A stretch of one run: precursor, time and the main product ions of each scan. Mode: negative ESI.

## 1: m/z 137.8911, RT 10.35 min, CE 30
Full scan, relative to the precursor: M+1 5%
mass_to_charge <- c(77.9645, 91.1259, 96.9590, 100.9250, 108.0211, 137.8911)
y <- c(8, 4, 34, 5, 10, 100)

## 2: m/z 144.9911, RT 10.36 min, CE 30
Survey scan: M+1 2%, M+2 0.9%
mass_to_charge <- c(62.9877, 66.0085, 70.0001, 80.9946, 83.0492, 99.0804, 115.9197, 116.9199, 118.0150, 120.1589, 138.9600, 144.9912)
y <- c(7, 4, 4, 100, 4, 5, 89, 5, 6, 4, 4, 5)

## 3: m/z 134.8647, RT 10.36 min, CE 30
mass_to_charge <- c(99.9248, 134.8652)
y <- c(39, 100)

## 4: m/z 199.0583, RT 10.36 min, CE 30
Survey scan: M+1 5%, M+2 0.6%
mass_to_charge <- c(61.9871, 162.8390, 164.8382, 164.8897, 164.9448)
y <- c(100, 3, 3, 3, 2)

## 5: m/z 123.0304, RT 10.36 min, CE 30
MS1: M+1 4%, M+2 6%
mass_to_charge <- c(53.1801, 88.7281, 96.0197, 98.1915, 99.2459, 102.4311, 123.0309)
y <- c(9, 9, 100, 9, 8, 9, 9)

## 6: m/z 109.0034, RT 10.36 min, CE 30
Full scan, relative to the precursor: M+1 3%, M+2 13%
mass_to_charge <- c(58.9636, 81.9923, 99.9820, 109.0036)
y <- c(18, 100, 16, 33)

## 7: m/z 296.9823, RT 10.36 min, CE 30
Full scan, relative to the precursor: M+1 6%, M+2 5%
mass_to_charge <- c(68.9946, 87.8938, 96.8554, 112.9848, 164.8579, 164.8918, 164.9310)
y <- c(60, 7, 6, 100, 9, 12, 9)

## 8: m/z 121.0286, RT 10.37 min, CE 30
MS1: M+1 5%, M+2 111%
mass_to_charge <- c(51.5766, 51.9164, 59.7230, 61.9871, 64.1405, 70.7768, 87.2718, 121.0287)
y <- c(6, 5, 6, 14, 7, 6, 8, 100)

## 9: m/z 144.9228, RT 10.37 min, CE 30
mass_to_charge <- c(62.9874, 66.0086, 70.9404, 80.9947, 92.9169, 115.9200, 118.0151)
y <- c(4, 4, 3, 100, 3, 80, 14)

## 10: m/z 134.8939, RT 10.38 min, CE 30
mass_to_charge <- c(99.9249, 134.8941)
y <- c(4, 100)

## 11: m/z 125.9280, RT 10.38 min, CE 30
mass_to_charge <- c(51.1382, 52.6009, 53.5894, 54.3989, 54.7250, 69.8776, 81.3800, 125.9281)
y <- c(1, 1, 1, 1, 1, 1, 2, 100)

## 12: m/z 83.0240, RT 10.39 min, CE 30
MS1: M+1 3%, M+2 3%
mass_to_charge <- c(66.9582, 67.1677, 78.7349, 83.0241)
y <- c(7, 2, 2, 100)

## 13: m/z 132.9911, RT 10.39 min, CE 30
mass_to_charge <- c(68.9946, 90.0082, 112.9848, 115.0027, 115.9201)
y <- c(100, 2, 37, 3, 24)

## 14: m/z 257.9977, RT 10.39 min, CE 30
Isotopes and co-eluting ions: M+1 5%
mass_to_charge <- c(60.3251, 84.7475, 139.4475, 149.7046, 152.3873, 164.9016, 188.4490, 237.9925)
y <- c(13, 14, 15, 15, 16, 19, 17, 100)

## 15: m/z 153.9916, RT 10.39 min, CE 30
mass_to_charge <- c(58.9215, 63.9394, 66.0086, 85.0032, 86.9754, 87.9993, 103.9942, 127.0253, 153.9916)
y <- c(5, 5, 7, 77, 6, 86, 9, 100, 87)

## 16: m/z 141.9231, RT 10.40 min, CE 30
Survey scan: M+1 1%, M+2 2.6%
mass_to_charge <- c(99.9249, 100.9248, 109.9332, 141.9236)
y <- c(100, 7, 10, 5)

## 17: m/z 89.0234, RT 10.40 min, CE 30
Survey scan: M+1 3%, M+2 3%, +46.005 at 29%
mass_to_charge <- c(58.5543, 61.4495, 71.0122, 72.4067, 89.0233)
y <- c(4, 5, 4, 4, 100)

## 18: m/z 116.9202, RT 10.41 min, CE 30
mass_to_charge <- c(66.0086, 90.0090, 99.9249, 100.9249)
y <- c(25, 10, 100, 10)

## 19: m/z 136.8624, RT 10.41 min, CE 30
mass_to_charge <- c(65.0132, 66.0086, 93.0331, 99.9247, 136.8626)
y <- c(12, 13, 11, 46, 100)

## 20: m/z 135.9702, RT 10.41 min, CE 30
mass_to_charge <- c(65.0132, 65.9973, 66.0085, 80.9641, 93.0195, 99.9249, 100.9250, 109.0511, 135.9704)
y <- c(39, 8, 35, 13, 15, 10, 10, 15, 100)

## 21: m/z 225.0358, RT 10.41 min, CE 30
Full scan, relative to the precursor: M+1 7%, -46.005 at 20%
mass_to_charge <- c(60.9454, 68.9946, 80.9640, 96.9857, 144.9094, 164.8960, 164.9207, 213.0759)
y <- c(8, 100, 14, 7, 10, 10, 16, 12)

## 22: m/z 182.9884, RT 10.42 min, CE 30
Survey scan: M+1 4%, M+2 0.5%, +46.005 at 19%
mass_to_charge <- c(68.9946, 112.9847)
y <- c(61, 100)

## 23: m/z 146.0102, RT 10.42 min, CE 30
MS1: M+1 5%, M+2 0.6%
mass_to_charge <- c(61.9872, 146.0104)
y <- c(100, 11)

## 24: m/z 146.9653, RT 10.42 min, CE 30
mass_to_charge <- c(61.9872, 104.0244)
y <- c(100, 2)

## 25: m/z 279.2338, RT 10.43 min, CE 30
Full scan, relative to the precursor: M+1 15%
mass_to_charge <- c(52.9761, 54.0446, 59.9397, 75.9515, 164.9163, 241.9071, 279.2339)
y <- c(2, 2, 2, 2, 6, 3, 100)

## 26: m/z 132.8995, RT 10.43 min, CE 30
mass_to_charge <- c(68.9946, 112.9847, 115.9199, 116.9198, 132.8996)
y <- c(100, 34, 37, 4, 80)

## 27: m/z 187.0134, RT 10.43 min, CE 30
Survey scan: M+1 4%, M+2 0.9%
mass_to_charge <- c(52.1801, 60.4940, 66.0085, 71.4032, 71.7213, 85.1076, 103.1506, 144.0059, 148.6803, 177.2522, 178.2793)
y <- c(69, 67, 100, 87, 76, 71, 70, 74, 78, 86, 93)

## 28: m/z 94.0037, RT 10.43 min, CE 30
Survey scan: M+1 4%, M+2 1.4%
mass_to_charge <- c(60.2125, 62.5809, 65.6302, 66.0084, 71.7430, 85.5884, 94.0036)
y <- c(15, 19, 15, 17, 15, 16, 100)

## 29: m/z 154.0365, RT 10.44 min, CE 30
mass_to_charge <- c(68.9948, 85.0032, 87.9992, 103.9942, 114.9982, 127.0252)
y <- c(7, 61, 78, 7, 7, 100)

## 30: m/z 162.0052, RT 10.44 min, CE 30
mass_to_charge <- c(61.9871, 66.0086, 115.9199, 116.9200, 118.0151, 118.9920)
y <- c(8, 12, 100, 8, 18, 5)

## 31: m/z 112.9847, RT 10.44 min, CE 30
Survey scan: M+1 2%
mass_to_charge <- c(68.9946, 112.9845)
y <- c(100, 2)

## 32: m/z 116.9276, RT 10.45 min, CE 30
mass_to_charge <- c(66.0086, 73.0284, 90.0087, 99.9249, 100.9250, 116.9277)
y <- c(10, 1, 2, 23, 3, 100)

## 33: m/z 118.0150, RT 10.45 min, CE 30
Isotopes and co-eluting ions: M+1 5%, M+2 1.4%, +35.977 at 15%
mass_to_charge <- c(66.0086, 100.9247, 101.9235, 118.0152)
y <- c(100, 10, 2, 75)

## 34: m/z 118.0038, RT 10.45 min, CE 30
mass_to_charge <- c(66.0086, 100.9251, 118.0038)
y <- c(100, 13, 18)

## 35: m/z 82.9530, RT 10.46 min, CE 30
mass_to_charge <- c(66.9580, 80.0983, 82.9531)
y <- c(5, 1, 100)

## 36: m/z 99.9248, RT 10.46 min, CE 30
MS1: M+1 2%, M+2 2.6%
mass_to_charge <- c(54.6101, 65.7549, 68.6031, 70.0829, 99.9249)
y <- c(2, 2, 2, 3, 100)

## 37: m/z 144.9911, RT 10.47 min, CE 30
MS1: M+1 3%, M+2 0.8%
mass_to_charge <- c(51.9291, 62.9873, 65.9973, 80.9947, 115.9200, 116.9202, 116.9274, 118.0152, 144.9916)
y <- c(2, 6, 3, 100, 66, 4, 4, 4, 6)

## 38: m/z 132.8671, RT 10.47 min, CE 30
mass_to_charge <- c(68.9946, 90.0090, 112.9849, 115.0024, 115.9199, 132.8672)
y <- c(100, 2, 31, 2, 31, 96)

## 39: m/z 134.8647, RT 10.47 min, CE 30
mass_to_charge <- c(92.6280, 99.9247, 134.8652)
y <- c(26, 30, 100)

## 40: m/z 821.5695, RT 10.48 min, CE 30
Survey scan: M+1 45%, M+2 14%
mass_to_charge <- c(61.9872, 164.9071, 281.2510, 478.7440)
y <- c(100, 3, 8, 3)

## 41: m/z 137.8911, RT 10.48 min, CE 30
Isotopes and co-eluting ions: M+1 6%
mass_to_charge <- c(65.9974, 77.9643, 96.9591, 108.0208, 137.8912)
y <- c(7, 7, 35, 20, 100)

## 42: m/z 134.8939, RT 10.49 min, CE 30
mass_to_charge <- c(99.9250, 134.8941)
y <- c(4, 100)

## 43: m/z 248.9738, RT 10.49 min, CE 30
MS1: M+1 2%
mass_to_charge <- c(58.0528, 125.9114, 164.9124, 248.9739)
y <- c(6, 6, 8, 100)

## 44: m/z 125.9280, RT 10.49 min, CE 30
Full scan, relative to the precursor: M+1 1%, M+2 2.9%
mass_to_charge <- c(92.6272, 111.6426, 125.9281)
y <- c(2, 2, 100)

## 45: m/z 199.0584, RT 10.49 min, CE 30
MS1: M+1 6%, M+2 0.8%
mass_to_charge <- c(61.9872, 132.1052, 164.9135, 172.0372)
y <- c(100, 2, 3, 2)

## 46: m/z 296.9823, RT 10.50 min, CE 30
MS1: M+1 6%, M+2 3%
mass_to_charge <- c(68.9913, 68.9944, 85.9710, 106.8983, 112.9847, 164.8549, 268.1259, 278.0070)
y <- c(7, 52, 5, 5, 100, 6, 6, 7)

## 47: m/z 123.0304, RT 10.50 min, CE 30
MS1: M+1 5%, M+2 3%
mass_to_charge <- c(64.0055, 96.0194, 101.8733)
y <- c(9, 100, 12)

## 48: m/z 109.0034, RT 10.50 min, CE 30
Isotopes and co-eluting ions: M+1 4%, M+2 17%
mass_to_charge <- c(66.0083, 81.9923, 109.0037)
y <- c(28, 100, 26)

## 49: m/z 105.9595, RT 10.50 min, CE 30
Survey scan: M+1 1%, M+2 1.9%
mass_to_charge <- c(63.9965, 65.0135, 105.9595)
y <- c(5, 6, 100)

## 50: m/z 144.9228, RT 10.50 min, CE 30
mass_to_charge <- c(61.0048, 62.9875, 80.9946, 91.0746, 92.9943, 94.0032, 102.0206, 115.9198, 118.0152)
y <- c(3, 4, 100, 4, 3, 3, 3, 70, 14)

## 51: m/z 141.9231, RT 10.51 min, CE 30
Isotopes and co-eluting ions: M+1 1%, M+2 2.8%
mass_to_charge <- c(99.9249, 100.9251, 109.9330, 141.9233)
y <- c(100, 6, 11, 5)

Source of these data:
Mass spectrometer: Thermo Q Exactive Orbitrap
Preparation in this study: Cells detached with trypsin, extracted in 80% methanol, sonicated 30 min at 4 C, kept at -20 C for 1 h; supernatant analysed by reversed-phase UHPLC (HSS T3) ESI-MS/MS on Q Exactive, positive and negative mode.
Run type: pooled QC
Method: negative mode, reversed phase
Sample: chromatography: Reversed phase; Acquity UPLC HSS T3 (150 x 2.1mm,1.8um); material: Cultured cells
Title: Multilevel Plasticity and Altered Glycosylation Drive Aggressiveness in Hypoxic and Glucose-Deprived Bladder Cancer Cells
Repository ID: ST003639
